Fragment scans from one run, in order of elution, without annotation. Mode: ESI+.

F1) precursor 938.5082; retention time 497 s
| Ion m/z | intensity |
| --- | --- |
| 86.0969 | 27 |
| 146.9815 | 37 |
| 503.3060 | 6 |
| 619.4700 | 41 |
| 802.5347 | 100 |

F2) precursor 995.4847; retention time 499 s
| Ion m/z | intensity |
| --- | --- |
| 86.0966 | 27 |
| 146.9811 | 9 |
| 372.4299 | 5 |
| 540.4741 | 58 |
| 664.4649 | 25 |
| 679.5809 | 6 |
| 723.5386 | 100 |

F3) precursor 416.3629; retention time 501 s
| Ion m/z | intensity |
| --- | --- |
| 109.1298 | 2 |
| 119.0854 | 37 |
| 120.0888 | 15 |
| 120.1113 | 3 |
| 150.0672 | 25 |
| 151.0750 | 63 |
| 152.0831 | 4 |
| 164.0825 | 3 |
| 191.1060 | 19 |
| 339.0060 | 2 |
| 362.0166 | 3 |
| 416.3640 | 100 |

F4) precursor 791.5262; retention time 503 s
| Ion m/z | intensity |
| --- | --- |
| 58.0013 | 2 |
| 71.0737 | 5 |
| 86.0967 | 62 |
| 104.1072 | 4 |
| 124.9998 | 12 |
| 146.9815 | 33 |
| 184.0731 | 92 |
| 185.0761 | 13 |
| 211.9210 | 2 |
| 280.2648 | 3 |
| 500.4792 | 3 |
| 540.4743 | 100 |
| 664.4680 | 19 |
| 723.5386 | 98 |
| 742.0314 | 2 |

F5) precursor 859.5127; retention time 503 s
| Ion m/z | intensity |
| --- | --- |
| 71.0734 | 2 |
| 81.0704 | 2 |
| 86.0968 | 37 |
| 146.9815 | 34 |
| 184.0727 | 13 |
| 540.4736 | 98 |
| 664.4630 | 17 |
| 686.3420 | 2 |
| 723.5398 | 100 |

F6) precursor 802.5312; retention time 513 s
| Ion m/z | intensity |
| --- | --- |
| 67.0547 | 11 |
| 69.0703 | 3 |
| 71.0733 | 12 |
| 79.0545 | 4 |
| 81.0698 | 5 |
| 83.0859 | 5 |
| 86.0967 | 65 |
| 91.0544 | 4 |
| 93.0705 | 9 |
| 95.0854 | 10 |
| 105.0699 | 3 |
| 121.1010 | 5 |
| 124.9993 | 4 |
| 146.9813 | 100 |
| 184.0729 | 49 |
| 219.1745 | 34 |
| 220.1764 | 16 |
| 311.2562 | 12 |
| 489.2306 | 3 |
| 619.4670 | 36 |
| 743.4677 | 23 |
| 802.5316 | 74 |

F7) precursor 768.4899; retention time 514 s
| Ion m/z | intensity |
| --- | --- |
| 61.9239 | 3 |
| 71.0731 | 4 |
| 86.0967 | 46 |
| 124.9991 | 6 |
| 162.9551 | 12 |
| 174.8026 | 3 |
| 184.0728 | 100 |
| 432.0878 | 3 |
| 709.4157 | 5 |
| 710.8666 | 4 |
| 757.6409 | 3 |
| 768.4885 | 23 |

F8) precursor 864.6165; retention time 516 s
| Ion m/z | intensity |
| --- | --- |
| 62.0905 | 5 |
| 86.0969 | 29 |
| 124.9999 | 7 |
| 146.9817 | 20 |
| 184.0729 | 100 |
| 226.0915 | 5 |
| 244.9901 | 5 |
| 613.4800 | 10 |
| 796.5383 | 11 |
| 806.5638 | 10 |

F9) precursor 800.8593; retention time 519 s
| Ion m/z | intensity |
| --- | --- |
| 86.0968 | 27 |
| 109.0283 | 2 |
| 124.9996 | 11 |
| 161.1705 | 2 |
| 184.0728 | 100 |
| 283.0529 | 2 |
| 304.8687 | 2 |
| 357.6808 | 3 |
| 466.2014 | 2 |
| 615.7557 | 2 |
| 708.2704 | 3 |

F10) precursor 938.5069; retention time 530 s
| Ion m/z | intensity |
| --- | --- |
| 71.0733 | 4 |
| 71.0862 | 2 |
| 79.0545 | 3 |
| 81.0702 | 4 |
| 86.0968 | 34 |
| 91.0543 | 4 |
| 95.0855 | 5 |
| 146.9813 | 48 |
| 209.0712 | 3 |
| 313.2740 | 5 |
| 597.4828 | 5 |
| 619.4686 | 51 |
| 743.4570 | 12 |
| 802.5338 | 100 |

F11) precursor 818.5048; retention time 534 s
| Ion m/z | intensity |
| --- | --- |
| 60.0815 | 3 |
| 71.0733 | 3 |
| 86.0968 | 29 |
| 124.9996 | 10 |
| 162.9552 | 5 |
| 184.0728 | 100 |
| 759.4373 | 4 |

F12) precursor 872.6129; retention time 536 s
| Ion m/z | intensity |
| --- | --- |
| 67.0548 | 4 |
| 71.0735 | 4 |
| 81.0702 | 5 |
| 86.0967 | 35 |
| 95.0857 | 4 |
| 104.1068 | 2 |
| 124.9996 | 10 |
| 146.9813 | 35 |
| 184.0728 | 100 |
| 599.4995 | 6 |
| 621.4813 | 16 |
| 745.4742 | 3 |
| 804.5474 | 30 |
| 872.6177 | 7 |

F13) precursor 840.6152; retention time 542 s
| Ion m/z | intensity |
| --- | --- |
| 86.0968 | 19 |
| 106.9118 | 3 |
| 124.9999 | 8 |
| 184.0728 | 100 |
| 568.6842 | 2 |
| 727.6758 | 2 |
| 782.5681 | 14 |

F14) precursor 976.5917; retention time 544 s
| Ion m/z | intensity |
| --- | --- |
| 86.0966 | 16 |
| 124.9993 | 6 |
| 184.0727 | 100 |
| 782.5671 | 35 |

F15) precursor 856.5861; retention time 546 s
| Ion m/z | intensity |
| --- | --- |
| 86.0967 | 27 |
| 124.9996 | 11 |
| 131.0432 | 2 |
| 146.9811 | 10 |
| 184.0728 | 100 |
| 228.7355 | 2 |
| 441.3746 | 2 |
| 482.5470 | 3 |
| 505.9012 | 2 |

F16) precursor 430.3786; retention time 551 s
| Ion m/z | intensity |
| --- | --- |
| 136.0878 | 8 |
| 137.0957 | 4 |
| 164.0828 | 41 |
| 165.0906 | 89 |
| 166.0952 | 3 |
| 205.1219 | 9 |
| 206.9737 | 6 |
| 430.3791 | 100 |

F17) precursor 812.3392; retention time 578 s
| Ion m/z | intensity |
| --- | --- |
| 86.0968 | 52 |
| 124.9998 | 10 |
| 146.9817 | 16 |
| 181.9761 | 5 |
| 182.9576 | 4 |
| 184.0730 | 100 |
| 185.0768 | 54 |
| 186.0775 | 54 |
| 187.0799 | 10 |
| 307.2703 | 5 |
| 529.8862 | 5 |
| 646.4863 | 4 |
| 753.4703 | 5 |
| 777.2695 | 5 |

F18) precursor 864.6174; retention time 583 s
| Ion m/z | intensity |
| --- | --- |
| 86.0965 | 29 |
| 105.8854 | 4 |
| 125.0001 | 15 |
| 184.0728 | 100 |
| 229.1782 | 4 |
| 303.6725 | 4 |
| 329.1185 | 4 |
| 493.2545 | 4 |
| 806.5663 | 15 |

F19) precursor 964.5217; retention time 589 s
| Ion m/z | intensity |
| --- | --- |
| 67.0546 | 3 |
| 71.0733 | 4 |
| 81.0702 | 4 |
| 86.0967 | 32 |
| 91.0543 | 4 |
| 93.0699 | 3 |
| 95.0855 | 4 |
| 146.9812 | 42 |
| 623.5021 | 7 |
| 645.4838 | 54 |
| 769.4736 | 11 |
| 828.5484 | 100 |

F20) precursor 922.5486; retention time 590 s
| Ion m/z | intensity |
| --- | --- |
| 69.0708 | 4 |
| 71.0735 | 4 |
| 81.0702 | 4 |
| 86.0966 | 39 |
| 93.0702 | 3 |
| 95.0858 | 4 |
| 109.1015 | 3 |
| 146.9814 | 43 |
| 634.9087 | 3 |
| 671.5008 | 42 |
| 795.4894 | 14 |
| 854.5638 | 100 |
| 863.5058 | 3 |

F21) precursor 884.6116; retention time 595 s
| Ion m/z | intensity |
| --- | --- |
| 86.0968 | 21 |
| 124.9997 | 10 |
| 146.9811 | 2 |
| 184.0728 | 100 |
| 208.8238 | 4 |
| 393.6682 | 2 |
| 884.6159 | 3 |

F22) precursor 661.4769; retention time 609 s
| Ion m/z | intensity |
| --- | --- |
| 57.0706 | 7 |
| 237.8082 | 3 |
| 325.0610 | 5 |
| 381.1256 | 20 |
| 437.1868 | 31 |
| 493.2485 | 39 |
| 549.3091 | 27 |
| 605.3718 | 18 |
| 661.4701 | 100 |

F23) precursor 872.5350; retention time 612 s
| Ion m/z | intensity |
| --- | --- |
| 71.0734 | 5 |
| 71.0861 | 4 |
| 75.8778 | 3 |
| 81.0703 | 4 |
| 86.0968 | 61 |
| 91.0548 | 4 |
| 93.0702 | 3 |
| 95.0860 | 5 |
| 119.0854 | 3 |
| 146.9813 | 81 |
| 240.9459 | 3 |
| 278.1822 | 3 |
| 313.2727 | 13 |
| 599.5023 | 4 |
| 621.4836 | 77 |
| 622.4199 | 4 |
| 745.4778 | 5 |
| 804.5492 | 100 |
| 843.8754 | 4 |

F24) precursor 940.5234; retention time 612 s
| Ion m/z | intensity |
| --- | --- |
| 67.0542 | 2 |
| 71.0733 | 2 |
| 71.0859 | 2 |
| 81.0701 | 3 |
| 86.0967 | 38 |
| 91.0543 | 2 |
| 95.0857 | 3 |
| 99.0122 | 2 |
| 140.0971 | 2 |
| 146.9814 | 62 |
| 302.7778 | 2 |
| 313.2717 | 8 |
| 392.9045 | 2 |
| 599.5038 | 4 |
| 621.4822 | 66 |
| 745.4708 | 11 |
| 804.5475 | 100 |

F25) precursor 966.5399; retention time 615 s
| Ion m/z | intensity |
| --- | --- |
| 86.0967 | 44 |
| 146.9816 | 88 |
| 257.2389 | 6 |
| 302.9222 | 6 |
| 444.4411 | 6 |
| 454.3937 | 7 |
| 558.7819 | 5 |
| 621.4744 | 10 |
| 638.6451 | 7 |
| 647.4993 | 58 |
| 771.4883 | 8 |
| 830.5656 | 100 |

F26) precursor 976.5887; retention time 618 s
| Ion m/z | intensity |
| --- | --- |
| 86.0967 | 15 |
| 124.9997 | 8 |
| 153.8949 | 2 |
| 184.0728 | 100 |
| 782.5681 | 30 |

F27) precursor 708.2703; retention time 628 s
| Ion m/z | intensity |
| --- | --- |
| 54.9228 | 3 |
| 60.0813 | 4 |
| 86.0968 | 21 |
| 87.0997 | 11 |
| 124.9996 | 15 |
| 127.0041 | 4 |
| 184.0729 | 100 |
| 185.0767 | 40 |
| 186.0773 | 52 |
| 187.0802 | 16 |
| 188.0823 | 3 |
| 206.8939 | 3 |
| 408.2137 | 3 |
| 482.4457 | 3 |

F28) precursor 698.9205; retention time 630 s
| Ion m/z | intensity |
| --- | --- |
| 56.0501 | 3 |
| 67.0551 | 2 |
| 82.0656 | 7 |
| 83.0859 | 2 |
| 95.0861 | 3 |
| 135.1171 | 2 |
| 252.2688 | 19 |
| 264.2679 | 100 |
| 282.2783 | 4 |
| 506.4950 | 2 |
| 518.4905 | 28 |
| 520.5085 | 7 |
| 536.5032 | 7 |

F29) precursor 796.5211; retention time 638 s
| Ion m/z | intensity |
| --- | --- |
| 60.0814 | 4 |
| 71.0735 | 4 |
| 86.0968 | 35 |
| 124.9999 | 10 |
| 162.9557 | 9 |
| 184.0729 | 100 |
| 185.0773 | 5 |
| 737.4500 | 6 |
| 796.5197 | 17 |

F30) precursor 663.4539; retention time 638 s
| Ion m/z | intensity |
| --- | --- |
| 57.0706 | 9 |
| 75.9847 | 6 |
| 114.8754 | 6 |
| 130.8863 | 7 |
| 141.1089 | 6 |
| 154.9527 | 6 |
| 327.0774 | 49 |
| 383.1387 | 34 |
| 439.2017 | 57 |
| 470.7006 | 5 |
| 473.7815 | 6 |
| 495.2644 | 100 |
| 551.3269 | 40 |
| 607.3899 | 47 |
| 663.4482 | 39 |

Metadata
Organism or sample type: Homo sapiens
MS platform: Q-Exactive HF
Treatment: before mindfulness training (control)
Time: before training
Study: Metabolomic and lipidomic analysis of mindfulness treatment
